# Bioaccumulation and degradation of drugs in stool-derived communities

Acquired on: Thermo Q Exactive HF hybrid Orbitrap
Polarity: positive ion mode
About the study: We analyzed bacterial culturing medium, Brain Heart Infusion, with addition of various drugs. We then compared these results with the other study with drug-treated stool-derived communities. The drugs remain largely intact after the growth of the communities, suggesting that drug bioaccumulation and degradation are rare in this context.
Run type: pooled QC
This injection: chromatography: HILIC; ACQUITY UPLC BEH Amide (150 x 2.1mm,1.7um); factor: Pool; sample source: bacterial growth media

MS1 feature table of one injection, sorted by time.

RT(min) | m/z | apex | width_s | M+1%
0.96 | 116.071 | 2.9e6 | 6 | -
0.96 | 242.100 | 2.8e6 | 4 | -
0.96 | 294.118 | 2.7e6 | 6 | -
0.96 | 315.064 | 1.2e6 | 4 | -
0.96 | 226.069 | 1.1e6 | 6 | -
0.96 | 249.123 | 9.4e5 | 8 | 21
0.96 | 202.107 | 8.9e5 | 4 | -
0.96 | 192.088 | 8.0e5 | 5 | -
0.96 | 413.266 | 7.1e5 | 10 | -
0.96 | 187.079 | 6.5e5 | 5 | -
0.96 | 162.076 | 4.9e5 | 4 | -
0.96 | 202.136 | 4.8e5 | 6 | -
0.96 | 164.071 | 4.4e5 | 6 | -
0.96 | 274.012 | 3.9e5 | 4 | -
0.96 | 392.064 | 3.7e5 | 2 | -
0.97 | 259.165 | 1.2e6 | 6 | -
0.97 | 129.066 | 8.5e5 | 6 | -
0.97 | 163.087 | 7.5e5 | 8 | -
0.97 | 200.139 | 5.9e5 | 8 | -
0.97 | 505.275 | 4.7e5 | 6 | -
0.97 | 184.017 | 4.4e5 | 8 | -
0.97 | 313.176 | 4.2e5 | 4 | -
0.97 | 369.166 | 3.5e5 | 6 | -
0.97 | 483.293 | 6.9e5 | 6 | -
0.97 | 227.058 | 6.7e5 | 8 | -
0.97 | 267.134 | 4.0e5 | 10 | -
0.98 | 243.149 | 3.9e6 | 8 | 27
0.98 | 356.218 | 3.7e6 | 7 | -
0.98 | 213.980 | 3.7e6 | 6 | -
0.98 | 190.107 | 2.3e6 | 6 | -
0.98 | 113.964 | 2.1e6 | 22 | -
0.98 | 303.148 | 1.9e6 | 8 | -
0.98 | 265.001 | 1.6e6 | 3 | -
0.98 | 414.096 | 1.3e6 | 5 | 22
0.98 | 205.064 | 1.1e6 | 7 | -
0.98 | 515.180 | 9.9e5 | 4 | -
0.98 | 151.042 | 9.3e5 | 3 | -
0.98 | 455.122 | 7.2e5 | 6 | -
0.98 | 60.537 | 7.1e5 | 8 | -
0.98 | 144.102 | 7.0e5 | 8 | -
0.98 | 223.144 | 6.6e5 | 6 | -
0.98 | 133.032 | 6.4e5 | 3 | -
0.98 | 473.261 | 5.7e5 | 11 | -
0.98 | 92.544 | 5.5e5 | 9 | -
0.98 | 537.212 | 5.3e5 | 4 | -
0.98 | 60.538 | 5.1e5 | 10 | -
0.98 | 155.118 | 4.5e5 | 8 | -
0.98 | 75.036 | 4.4e5 | 8 | -
0.98 | 451.255 | 3.8e5 | 6 | -
0.98 | 92.545 | 3.8e5 | 9 | -
0.99 | 255.006 | 5.2e6 | 6 | 10
0.99 | 154.990 | 2.2e6 | 9 | -
0.99 | 269.150 | 7.7e5 | 6 | -
0.99 | 144.066 | 7.6e5 | 8 | -
0.99 | 413.112 | 7.0e5 | 4 | -
0.99 | 280.106 | 6.0e5 | 9 | -
0.99 | 470.170 | 5.8e5 | 3 | -
0.99 | 233.059 | 5.4e5 | 5 | -
0.99 | 107.061 | 5.1e5 | 6 | -
0.99 | 100.040 | 4.2e5 | 3 | -
0.99 | 129.102 | 2.0e6 | 5 | -
0.99 | 85.040 | 1.2e6 | 5 | -
0.99 | 287.208 | 7.4e5 | 10 | -
0.99 | 265.118 | 4.9e5 | 10 | -
0.99 | 164.074 | 4.7e5 | 4 | -
0.99 | 61.795 | 3.7e5 | 10 | -
1.00 | 86.097 | 5.1e6 | 6 | -
1.00 | 412.264 | 4.4e6 | 8 | -
1.00 | 169.079 | 2.1e6 | 6 | -
1.00 | 291.994 | 1.4e6 | 6 | -
1.00 | 231.990 | 8.6e5 | 6 | -
1.00 | 371.054 | 8.4e5 | 5 | -
1.00 | 174.076 | 6.3e5 | 8 | -
1.00 | 79.035 | 6.1e5 | 5 | -
1.00 | 373.245 | 5.9e5 | 6 | -
1.00 | 98.097 | 5.5e5 | 10 | -
1.00 | 61.794 | 5.2e5 | 11 | -
1.00 | 345.038 | 5.1e5 | 5 | -
1.00 | 268.118 | 4.4e5 | 13 | -
1.00 | 127.087 | 4.0e5 | 10 | -
1.00 | 358.041 | 3.7e5 | 4 | -
1.01 | 398.065 | 1.7e6 | 5 | 20
1.01 | 357.222 | 7.2e5 | 6 | -
1.01 | 250.967 | 6.9e5 | 6 | -
1.01 | 146.081 | 5.3e5 | 7 | -
1.01 | 456.318 | 5.1e5 | 10 | -
1.01 | 331.206 | 1.9e6 | 11 | 20
1.01 | 386.065 | 8.9e5 | 5 | -
1.01 | 79.009 | 6.7e5 | 14 | -
1.01 | 173.092 | 4.8e5 | 6 | -
1.01 | 253.011 | 4.0e5 | 5 | -
1.01 | 374.229 | 3.9e5 | 14 | -
1.02 | 357.038 | 2.2e6 | 5 | -
1.02 | 259.108 | 1.4e6 | 5 | 20
1.02 | 352.185 | 9.9e5 | 7 | -
1.02 | 265.191 | 9.8e5 | 6 | -
1.02 | 265.135 | 7.9e5 | 8 | -
1.02 | 298.116 | 7.3e5 | 5 | -
1.02 | 257.007 | 6.2e5 | 5 | -
1.02 | 390.202 | 3.6e5 | 8 | -
1.03 | 448.155 | 3.0e6 | 4 | 27
1.03 | 140.071 | 2.5e6 | 14 | -
1.03 | 257.150 | 2.1e6 | 11 | 13
1.03 | 231.134 | 1.6e6 | 8 | -
1.03 | 277.119 | 1.4e6 | 5 | 24
1.03 | 224.118 | 1.1e6 | 6 | -
1.03 | 345.166 | 9.5e5 | 7 | -
1.03 | 217.118 | 7.1e5 | 9 | -
1.03 | 243.113 | 6.0e5 | 5 | -
1.03 | 273.017 | 5.2e5 | 6 | -
1.03 | 452.123 | 4.2e5 | 2 | -
1.03 | 144.138 | 4.2e5 | 11 | -
1.03 | 87.100 | 4.1e5 | 9 | -
1.03 | 277.085 | 4.0e5 | 5 | -
1.03 | 299.160 | 3.8e5 | 7 | -
1.03 | 326.044 | 3.6e5 | 6 | -
1.03 | 378.202 | 3.6e5 | 9 | -
1.03 | 433.242 | 1.1e6 | 11 | 24
1.03 | 184.097 | 1.1e6 | 4 | -
1.03 | 449.237 | 1.0e6 | 8 | -
1.03 | 289.176 | 7.7e5 | 10 | -
1.03 | 223.108 | 7.7e5 | 5 | -
1.03 | 274.176 | 7.1e5 | 10 | -
1.03 | 195.113 | 6.8e5 | 7 | -
1.03 | 228.087 | 6.2e5 | 7 | -
1.03 | 199.087 | 6.0e5 | 9 | -
1.03 | 231.022 | 4.6e5 | 8 | -
1.03 | 205.097 | 4.6e5 | 4 | -
1.03 | 60.696 | 4.6e5 | 4 | -
1.03 | 250.087 | 4.5e5 | 2 | -
1.03 | 648.327 | 3.9e5 | 10 | -
1.03 | 372.064 | 3.7e5 | 3 | -
1.03 | 141.983 | 3.6e5 | 3 | -
1.04 | 234.019 | 5.0e6 | 8 | 11
1.04 | 215.139 | 4.1e6 | 21 | -
1.04 | 146.118 | 2.3e6 | 4 | -
1.04 | 103.131 | 7.7e5 | 25 | -
1.04 | 465.107 | 6.6e5 | 2 | -
1.04 | 301.138 | 4.1e5 | 10 | -
1.05 | 139.050 | 1.2e6 | 5 | -
1.05 | 188.092 | 6.8e5 | 4 | -
1.05 | 194.154 | 1.8e6 | 89 | 14
1.05 | 522.165 | 5.6e5 | 3 | -
1.06 | 197.092 | 3.1e6 | 8 | 10
1.06 | 440.214 | 1.6e6 | 4 | 22
1.06 | 72.081 | 1.5e6 | 28 | -
1.06 | 281.022 | 6.2e5 | 3 | -
1.06 | 236.101 | 5.7e5 | 4 | -
1.06 | 165.102 | 5.4e5 | 26 | -
1.06 | 241.118 | 4.7e5 | 10 | -
1.06 | 154.050 | 4.5e5 | 6 | -
1.06 | 310.229 | 4.5e5 | 5 | -
1.06 | 79.010 | 3.9e5 | 3 | -
1.07 | 453.198 | 3.4e6 | 3 | 22
1.07 | 229.133 | 3.2e6 | 14 | -
1.07 | 197.173 | 2.5e6 | 73 | -
1.07 | 186.124 | 2.1e6 | 6 | 14
1.07 | 245.150 | 2.0e6 | 7 | -
1.07 | 363.075 | 1.1e6 | 4 | -
1.07 | 750.490 | 7.4e5 | 5 | -
1.07 | 258.134 | 6.4e5 | 13 | -
1.07 | 359.036 | 6.1e5 | 3 | -
1.07 | 279.083 | 3.9e5 | 9 | -
1.07 | 60.045 | 3.1e6 | 25 | -
1.07 | 163.123 | 3.0e6 | 8 | 13
1.07 | 507.118 | 1.9e6 | 3 | 22
1.07 | 212.092 | 5.9e5 | 8 | -
1.07 | 283.129 | 5.8e5 | 5 | -
1.08 | 322.049 | 4.5e6 | 4 | 13
1.08 | 261.090 | 3.9e6 | 4 | 10
1.08 | 198.124 | 3.4e6 | 7 | 11
1.08 | 80.025 | 2.2e6 | 19 | -
1.08 | 229.064 | 8.9e5 | 6 | -
1.08 | 356.036 | 7.2e5 | 4 | -
1.08 | 198.076 | 4.4e5 | 7 | -
1.08 | 222.079 | 4.0e5 | 8 | -
1.09 | 161.060 | 2.0e6 | 4 | -
1.09 | 541.105 | 7.5e5 | 4 | 40
1.09 | 158.129 | 6.4e5 | 6 | -
1.09 | 216.142 | 5.8e5 | 6 | -
1.09 | 217.134 | 3.9e5 | 8 | -
1.09 | 472.186 | 3.7e5 | 5 | -
1.09 | 332.046 | 3.5e5 | 4 | -
1.09 | 232.083 | 5.7e5 | 7 | -
1.09 | 240.134 | 4.2e5 | 8 | -
1.10 | 229.118 | 4.4e6 | 7 | -
1.10 | 438.198 | 2.0e6 | 4 | 21
1.10 | 509.133 | 5.3e5 | 4 | -
1.10 | 344.164 | 4.5e5 | 8 | -
1.11 | 492.118 | 6.7e5 | 5 | 27
1.11 | 88.112 | 5.1e6 | 2 | -
1.11 | 230.154 | 3.8e6 | 6 | 14
1.11 | 234.085 | 1.7e6 | 7 | 14
1.11 | 105.066 | 8.3e5 | 6 | -
1.11 | 526.106 | 5.8e5 | 5 | -
1.11 | 214.108 | 5.5e5 | 9 | -
1.11 | 184.116 | 4.2e5 | 11 | -
1.12 | 176.092 | 1.0e6 | 5 | -
1.12 | 230.122 | 5.1e5 | 6 | -
1.12 | 136.043 | 4.5e5 | 6 | -
